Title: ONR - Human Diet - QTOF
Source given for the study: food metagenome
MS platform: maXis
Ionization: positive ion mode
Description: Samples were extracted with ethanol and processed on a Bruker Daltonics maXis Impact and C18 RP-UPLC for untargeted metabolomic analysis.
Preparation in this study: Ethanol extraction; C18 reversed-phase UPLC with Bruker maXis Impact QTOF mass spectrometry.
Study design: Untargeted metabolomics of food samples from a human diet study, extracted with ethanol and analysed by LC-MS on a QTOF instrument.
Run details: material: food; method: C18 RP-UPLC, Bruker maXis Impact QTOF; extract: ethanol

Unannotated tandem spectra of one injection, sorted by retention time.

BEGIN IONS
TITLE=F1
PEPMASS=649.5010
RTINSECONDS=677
109.1013 2
153.1274 2
183.1737 8
209.1168 7
211.1297 9
237.1474 5
239.1610 2
411.3481 2
427.3422 11
428.3463 3
429.3463 2
439.3833 7
440.3824 4
447.3102 11
448.3110 6
449.3232 27
450.3279 6
461.3617 4
462.3621 3
474.3147 2
477.3548 2
503.3692 2
608.4198 8
609.4338 3
646.5334 2
647.4080 2
647.4825 59
649.5015 100
END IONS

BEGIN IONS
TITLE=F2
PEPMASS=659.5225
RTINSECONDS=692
321.2410 1
659.5220 100
END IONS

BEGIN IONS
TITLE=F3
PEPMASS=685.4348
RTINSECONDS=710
683.5170 1
685.4360 100
END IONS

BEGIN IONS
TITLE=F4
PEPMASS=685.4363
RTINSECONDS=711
685.4360 100
END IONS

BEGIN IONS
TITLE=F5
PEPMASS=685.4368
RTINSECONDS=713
685.4362 100
END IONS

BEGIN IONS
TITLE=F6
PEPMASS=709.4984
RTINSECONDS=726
337.1548 3
641.5113 100
642.5159 52
643.5233 14
644.5275 4
706.5292 3
707.1669 6
END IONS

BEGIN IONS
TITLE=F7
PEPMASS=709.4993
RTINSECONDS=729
641.5106 100
642.5193 46
643.5184 12
706.5668 8
707.1605 10
707.4827 7
707.5686 7
END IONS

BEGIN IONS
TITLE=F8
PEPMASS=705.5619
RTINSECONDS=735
137.0607 5
183.1691 5
237.1485 17
265.1747 8
266.1843 5
313.2718 5
503.3691 13
505.3866 13
564.4879 5
641.5134 23
642.5125 8
702.5454 6
703.4341 5
703.5496 100
705.5645 79
END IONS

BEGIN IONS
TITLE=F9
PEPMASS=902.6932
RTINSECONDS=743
83.0864 5
95.0830 4
127.1118 7
183.1743 10
355.2880 4
383.3168 100
384.3186 30
385.3194 7
411.3467 11
439.3768 47
440.3868 13
END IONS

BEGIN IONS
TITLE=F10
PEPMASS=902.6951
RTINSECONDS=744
109.0999 6
127.1132 8
183.1769 8
383.3165 100
384.3171 30
385.3170 5
411.3401 6
439.3791 46
440.3817 16
657.4251 6
END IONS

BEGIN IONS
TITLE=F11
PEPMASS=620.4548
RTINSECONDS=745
121.0608 3
274.9352 6
287.9412 5
289.9414 7
290.9283 4
309.9461 5
311.9458 4
331.9555 13
332.9348 3
333.9480 5
351.9538 6
352.9508 7
353.9543 5
373.9672 5
391.9728 4
393.9698 22
413.9724 12
415.9742 18
455.9875 19
457.9935 5
475.9927 24
477.9896 50
519.9943 5
540.0068 100
541.0106 21
558.0185 38
559.0187 4
602.0311 4
END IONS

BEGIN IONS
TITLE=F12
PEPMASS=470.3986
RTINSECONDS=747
115.9636 5
204.1044 19
206.1206 5
237.1053 5
467.2588 5
470.3998 100
END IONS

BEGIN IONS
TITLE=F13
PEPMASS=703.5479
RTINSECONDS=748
223.0672 3
237.1510 6
321.2403 11
383.3164 7
405.3002 4
475.3465 3
477.3579 5
503.3737 10
559.4357 6
632.4994 3
701.5602 4
703.5461 100
END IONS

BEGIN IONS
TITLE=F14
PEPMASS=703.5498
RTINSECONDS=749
183.1749 3
237.1431 9
321.2428 14
322.2427 3
383.3194 5
405.2995 3
455.3636 3
467.4163 3
475.3441 7
477.3504 4
503.3730 8
504.3733 3
505.3816 4
559.4305 6
560.4395 3
701.4753 3
701.5345 3
703.5490 100
END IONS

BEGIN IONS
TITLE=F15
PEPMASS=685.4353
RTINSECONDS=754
253.1051 5
617.5139 32
618.5151 16
685.4343 100
END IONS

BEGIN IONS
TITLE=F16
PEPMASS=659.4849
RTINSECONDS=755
90.9764 5
591.4958 100
592.4998 39
593.5062 13
656.6006 7
657.5135 5
END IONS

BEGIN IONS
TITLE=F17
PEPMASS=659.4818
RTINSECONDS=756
181.0819 6
591.4948 100
592.4985 37
593.5108 9
656.6030 6
657.5124 6
END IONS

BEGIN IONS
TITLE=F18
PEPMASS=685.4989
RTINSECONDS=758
90.9777 4
617.5104 100
618.5129 41
619.5154 14
682.5721 3
END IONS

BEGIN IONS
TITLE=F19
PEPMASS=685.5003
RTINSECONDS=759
617.5113 100
618.5120 69
619.5174 10
682.5660 5
683.5695 7
END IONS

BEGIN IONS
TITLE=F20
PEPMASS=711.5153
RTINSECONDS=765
643.5280 100
644.5309 34
645.5327 10
646.5422 3
708.1648 4
708.5820 4
709.3527 4
END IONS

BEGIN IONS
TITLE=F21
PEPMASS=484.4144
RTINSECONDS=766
123.0411 5
181.0837 7
218.1169 17
219.1206 6
225.0764 8
481.2761 6
484.4135 100
END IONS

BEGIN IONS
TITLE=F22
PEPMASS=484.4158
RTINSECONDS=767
216.1030 5
218.1180 7
219.1023 5
228.2329 9
283.2639 7
481.2534 8
484.4144 100
END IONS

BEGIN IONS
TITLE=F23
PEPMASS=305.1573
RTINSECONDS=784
167.9950 3
303.1410 13
303.1805 2
305.1575 100
END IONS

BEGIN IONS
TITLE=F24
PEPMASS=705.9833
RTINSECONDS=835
602.0234 12
603.0298 6
622.0307 7
644.0111 100
645.0167 16
685.9863 8
705.9794 23
END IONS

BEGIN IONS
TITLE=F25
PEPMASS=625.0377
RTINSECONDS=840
393.9709 2
475.9946 2
477.9912 4
540.0060 12
558.0170 4
622.0289 100
623.0316 18
END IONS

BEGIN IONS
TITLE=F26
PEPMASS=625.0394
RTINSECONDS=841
393.9726 2
475.9966 3
477.9911 4
540.0087 11
558.0191 4
622.0309 100
623.0338 18
END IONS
